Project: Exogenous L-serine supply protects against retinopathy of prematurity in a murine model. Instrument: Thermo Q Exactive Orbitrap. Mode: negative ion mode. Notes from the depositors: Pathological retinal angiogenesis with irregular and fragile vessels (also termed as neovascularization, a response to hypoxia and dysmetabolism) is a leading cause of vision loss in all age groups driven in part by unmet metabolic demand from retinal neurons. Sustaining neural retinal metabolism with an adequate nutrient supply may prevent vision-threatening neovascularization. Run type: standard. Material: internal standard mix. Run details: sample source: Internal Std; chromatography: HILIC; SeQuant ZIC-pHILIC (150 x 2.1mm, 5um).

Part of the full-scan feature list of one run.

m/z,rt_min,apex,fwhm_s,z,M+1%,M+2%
161.0535,6.49,6.2e3,10,-,-,-
94.9630,6.51,3.4e4,49,-,-,-
107.0555,6.51,2.6e4,23,-,-,-
139.0135,6.51,1.0e4,15,-,-,-
309.1521,6.51,9.4e3,51,-,-,-
323.1677,6.51,9.2e3,110,-,-,-
83.0104,6.51,8.7e3,24,-,-,-
186.0853,6.51,7.8e3,20,-,-,-
241.0012,6.53,9.9e3,14,-,-,-
132.0302,6.53,9.7e3,23,-,-,-
189.0406,6.53,9.5e3,11,-,-,-
120.0316,6.53,9.0e3,13,-,-,-
335.9011,6.53,8.1e3,31,-,-,-
280.1308,6.53,8.0e3,15,-,-,-
236.0930,6.53,7.6e3,23,-,-,-
184.0697,6.53,7.5e3,6,-,-,-
629.0916,6.53,6.7e3,14,-,-,-
462.1880,6.53,6.4e3,19,-,-,-
101.0052,6.56,9.5e3,22,-,-,-
227.0346,6.56,7.8e3,38,-,-,-
83.0375,6.58,1.0e4,70,-,-,-
86.0316,6.58,8.7e3,47,-,-,-
111.0380,6.58,8.7e3,52,-,-,-
188.9380,6.60,9.1e3,45,-,-,-
162.0408,6.60,6.3e3,12,-,-,-
178.0973,6.63,9.0e3,19,-,-,-
358.8794,6.63,7.2e3,10,-,-,-
143.0812,6.65,7.7e3,8,-,-,-
73.0282,6.67,2.0e4,18,-,-,-
197.9964,6.67,8.3e3,18,-,-,-
134.0085,6.67,6.9e3,96,-,-,-
152.0009,6.67,6.7e3,12,-,-,-
342.9969,6.69,8.1e3,35,-,-,-
115.9383,6.69,7.5e3,10,-,-,-
94.9959,6.72,3.8e4,27,-,-,-
485.1330,6.72,2.8e4,139,-,-,-
119.0390,6.72,1.4e4,133,-,-,-
332.8830,6.72,1.0e4,46,-,-,-
118.9928,6.72,9.6e3,14,-,-,-
337.1832,6.72,8.8e3,23,-,-,-
